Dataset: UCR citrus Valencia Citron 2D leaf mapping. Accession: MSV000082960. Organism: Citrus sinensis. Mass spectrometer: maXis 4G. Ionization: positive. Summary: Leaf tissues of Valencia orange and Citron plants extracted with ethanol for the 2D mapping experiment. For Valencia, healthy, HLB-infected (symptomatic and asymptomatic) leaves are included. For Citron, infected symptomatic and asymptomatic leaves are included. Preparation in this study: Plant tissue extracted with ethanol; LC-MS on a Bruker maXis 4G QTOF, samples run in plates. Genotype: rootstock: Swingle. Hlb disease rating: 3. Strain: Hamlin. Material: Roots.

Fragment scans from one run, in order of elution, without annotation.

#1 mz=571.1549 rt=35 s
571.1571;100
203.0215;41
305.0605;35
323.0685;31
438.1082;29
263.0451;28
409.1038;28
221.0306;22
245.0334;18
327.1622;18
289.0886;11
341.0808;11
185.0101;10
391.0883;8

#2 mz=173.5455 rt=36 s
171.0428;100
162.0365;31
150.0144;10
97.9689;6
97.0254;5
158.9995;5
157.0448;5
119.0245;4
170.0411;4
133.9694;4
153.0226;4
104.0208;3
144.9799;3
124.9924;3

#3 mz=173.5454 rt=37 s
171.0426;100
162.0323;17
128.0273;8
161.0115;5
170.0497;5
97.0272;5
110.0146;4
128.0072;4
131.9306;3
137.0240;3
157.0392;3

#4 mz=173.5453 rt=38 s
171.0423;100
162.0382;13
137.0293;10
132.0017;8
150.0222;8
128.0292;6
164.0654;5
162.1518;5
172.0419;4
133.9783;4
142.9855;4
116.0309;3
124.9913;3
156.9600;3

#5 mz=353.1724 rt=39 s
353.1688;100
160.0771;75
148.0762;38
322.1308;26
203.0228;20
310.1303;17
246.0382;14
161.0813;12
351.0652;11
341.0753;10
323.1336;9
245.0350;8
149.0743;7
222.2812;7

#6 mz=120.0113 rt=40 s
120.0099;100
78.9847;38
115.0056;18
96.9913;14
90.9480;9

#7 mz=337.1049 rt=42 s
337.1024;100
258.9019;23
160.0555;15
191.0228;14
315.1070;14
290.0184;13
84.9135;12
163.1495;12
276.9023;12
81.0711;12
150.0674;12
184.0449;10
96.0929;10
216.0377;9

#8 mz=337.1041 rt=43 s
337.1025;100
321.8510;12
203.1870;9
291.0464;9
229.0706;9
255.9155;9
246.8686;8
192.9823;8
107.0832;8
173.0419;7
175.1204;7
259.8888;6
287.0457;6
160.0560;6

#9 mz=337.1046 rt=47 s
337.1037;100
332.3939;17
229.0868;16
92.9882;16
194.9469;16
259.0980;16
286.8807;14
299.8955;13
277.8902;12
290.0508;11
319.0668;11
174.0504;10
196.9173;10
254.0269;10

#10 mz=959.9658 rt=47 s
959.9666;100
922.0060;64
789.9654;10
657.9628;10
957.9667;8
210.0551;7
340.9387;6
677.9863;6
685.8019;6
923.0168;6
453.9476;6
818.7150;6
825.7376;6
174.9420;5

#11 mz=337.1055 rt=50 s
337.1012;100
121.0235;14
324.9168;11
173.0072;10
334.9630;9
193.0207;8
222.0815;8
254.9796;7
119.0857;7
291.0654;7
314.8311;7
326.0552;7
211.0679;6
266.2799;6

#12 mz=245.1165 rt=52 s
229.0856;100
245.1202;70
189.0552;29
131.0474;22
183.0031;13
160.0230;13
171.0835;12
197.0648;11
180.9977;11
201.0426;10
222.0228;10
211.9937;9
179.9136;8
243.1099;8

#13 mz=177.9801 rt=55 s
84.9585;100
174.9823;55
172.9637;47
150.0162;45
168.0251;37
158.9703;35
154.0027;31
166.9896;31
159.0034;29

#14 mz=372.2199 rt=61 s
327.1632;100
340.8990;17
276.9411;14
354.8841;14
336.8722;13
285.1103;13
272.1003;12
296.8802;11
165.0697;11
240.9338;11
285.9250;10
297.1046;10
288.0172;10
335.8725;10

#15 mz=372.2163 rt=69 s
327.1630;100
239.0748;17
253.0820;15
354.8855;15
217.0623;13
183.0857;12
140.0617;11
297.1059;10
243.0352;9
309.0594;9
171.1052;8
299.0710;8
97.0287;8
253.0433;8

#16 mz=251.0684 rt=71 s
251.0705;100
234.9488;47
173.0110;17
190.0275;15
213.0210;12
163.0636;11
193.0010;10
226.9510;10
248.9487;10
216.9374;10
121.0283;9
120.0827;9
185.1303;9
230.9630;8

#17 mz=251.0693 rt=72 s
251.0692;100
234.9490;28
191.0204;13
121.0236;12
212.9675;10
191.0593;10
221.9249;9
243.9197;9
213.0299;8
173.0384;8
198.9218;8
216.9385;8
116.9880;8
205.1302;8

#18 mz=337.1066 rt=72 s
337.1097;100
281.0246;11
323.9113;9
106.8539;8
164.1604;8
259.0989;8
227.0863;8
323.0357;8
286.9138;7
263.1390;6
318.1024;6
218.1476;6
320.8805;6
151.0368;5

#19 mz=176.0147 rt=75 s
157.9994;100
156.9718;73
135.9790;71
176.0135;65
157.9631;54
169.9995;52
151.9361;50
83.0155;48
106.9927;48
150.0153;48
134.9431;38
134.9884;37
159.1181;35

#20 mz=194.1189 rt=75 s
194.1165;100
135.0468;28
171.0152;13
152.0684;8
134.9990;7
170.0387;7
125.0807;7
174.9719;6
141.0962;6
170.9657;6
184.0196;5
124.0867;4
179.0939;4
170.0827;4

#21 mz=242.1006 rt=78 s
242.1020;100
189.0542;42
231.0526;19
207.1019;17
197.0845;15
173.0817;14
203.9888;13
233.0364;13
195.0148;12
146.0652;11
184.0724;10
198.1438;10
219.0802;10
141.9837;9

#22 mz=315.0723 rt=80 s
105.0325;100
149.0590;61
195.0648;36
153.0570;21
315.0753;17
123.0436;15
197.1723;13
209.0273;12
276.9157;10
313.1711;10
279.0517;10
266.0568;9
271.1029;9
285.0150;9

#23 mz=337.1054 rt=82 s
337.1034;100
155.0677;18
160.0792;16
147.0443;15
122.0293;10
147.0290;8
306.1594;8
156.1041;8
119.0495;7
155.0432;7
167.0689;7
197.0887;7
304.0594;7
322.0696;7

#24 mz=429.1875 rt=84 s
267.1363;100
120.0817;65
429.1827;52
147.0451;35
249.1256;16
268.1328;15
232.0980;12
427.1945;11
121.0836;11
130.0497;9
188.0713;8
229.0899;8
267.1064;8
159.0902;8

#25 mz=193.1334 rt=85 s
193.1369;100
176.1092;19
191.0236;17
176.9844;16
105.0314;12
135.0287;11
150.0935;9
151.0351;9
161.0207;7
189.9818;7
130.0641;6
191.0651;5

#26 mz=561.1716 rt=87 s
205.0976;100
188.0714;93
146.0602;15
206.1019;11
189.0739;11
144.0812;4
118.0642;4
159.0927;3

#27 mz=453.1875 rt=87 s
453.1928;100
160.0761;30
147.0434;26
188.0699;9
143.0366;8
392.9723;8
367.0053;7
148.0512;6
237.2050;5
236.9844;5
167.0734;5
145.1236;4
161.0797;4
260.9880;4

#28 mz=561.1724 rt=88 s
205.0973;100
188.0711;98
147.0452;17
146.0611;16
206.1006;14
118.0657;9
144.0821;6
159.0925;5
142.0708;4
130.0665;3

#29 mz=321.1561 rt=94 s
321.1554;100
147.0447;98
175.1197;25
281.0817;20
130.0983;8
177.0528;7
174.0208;7
280.9061;7
305.0226;7
259.0963;6
278.0849;6
173.0468;6
161.1361;6
240.0144;6

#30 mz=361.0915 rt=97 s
361.0904;100
147.0441;63
148.0470;28
169.0260;27
163.0757;16
189.0178;15
216.0395;12
359.0844;12
215.0573;12
300.1065;11
122.0288;11
138.1065;11
251.0853;11
267.0832;11
